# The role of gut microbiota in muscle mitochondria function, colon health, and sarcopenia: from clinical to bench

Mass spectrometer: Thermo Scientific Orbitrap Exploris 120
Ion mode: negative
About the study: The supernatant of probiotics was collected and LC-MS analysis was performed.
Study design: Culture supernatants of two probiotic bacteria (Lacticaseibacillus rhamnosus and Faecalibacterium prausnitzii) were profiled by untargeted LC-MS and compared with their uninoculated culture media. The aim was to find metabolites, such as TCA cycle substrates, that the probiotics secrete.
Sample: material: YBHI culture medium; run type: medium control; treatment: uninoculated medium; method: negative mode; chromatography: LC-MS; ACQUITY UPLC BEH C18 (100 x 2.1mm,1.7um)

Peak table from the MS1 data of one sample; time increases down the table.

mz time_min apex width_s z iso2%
502.2 3.23 3.1e5 3 - -
494.2 3.23 2.3e5 3 - -
436.7 3.23 1.4e5 5 - -
145.1 3.24 1.5e6 3 - -
428.2 3.24 8.3e5 3 - -
118.1 3.24 4.5e5 4 - -
102.1 3.24 3.6e5 5 - -
204.1 3.24 1.8e5 2 - -
127.1 3.24 1.7e5 9 - -
275.1 3.25 2.3e6 3 - -
165.0 3.25 2.0e6 4 - -
299.0 3.25 9.6e5 3 - -
330.1 3.25 8.6e5 3 - -
376.2 3.25 5.7e5 3 - -
308.1 3.25 5.3e5 4 - -
322.1 3.25 4.5e5 5 - -
75.0 3.25 4.2e5 13 - -
521.3 3.25 3.0e5 3 - -
321.1 3.25 2.6e5 5 - -
227.1 3.25 2.4e5 3 - -
110.0 3.25 1.8e5 4 - -
476.2 3.26 2.4e6 3 1 -
328.2 3.26 2.3e6 5 - -
540.3 3.26 2.0e6 3 1 6
412.2 3.26 1.7e6 3 1 -
209.1 3.26 1.0e6 3 - -
329.1 3.26 1.0e6 7 - -
357.3 3.26 9.1e5 5 - -
560.3 3.26 8.8e5 2 - -
390.2 3.26 8.0e5 3 - -
361.1 3.26 6.5e5 3 - -
497.2 3.26 6.3e5 3 1 -
484.2 3.26 6.2e5 3 - -
449.7 3.26 6.1e5 3 - -
153.1 3.26 6.1e5 3 - -
243.1 3.26 5.4e5 3 - -
659.4 3.26 5.0e5 3 - -
247.0 3.26 4.8e5 4 - -
514.3 3.26 4.6e5 3 - -
531.2 3.26 4.2e5 3 - -
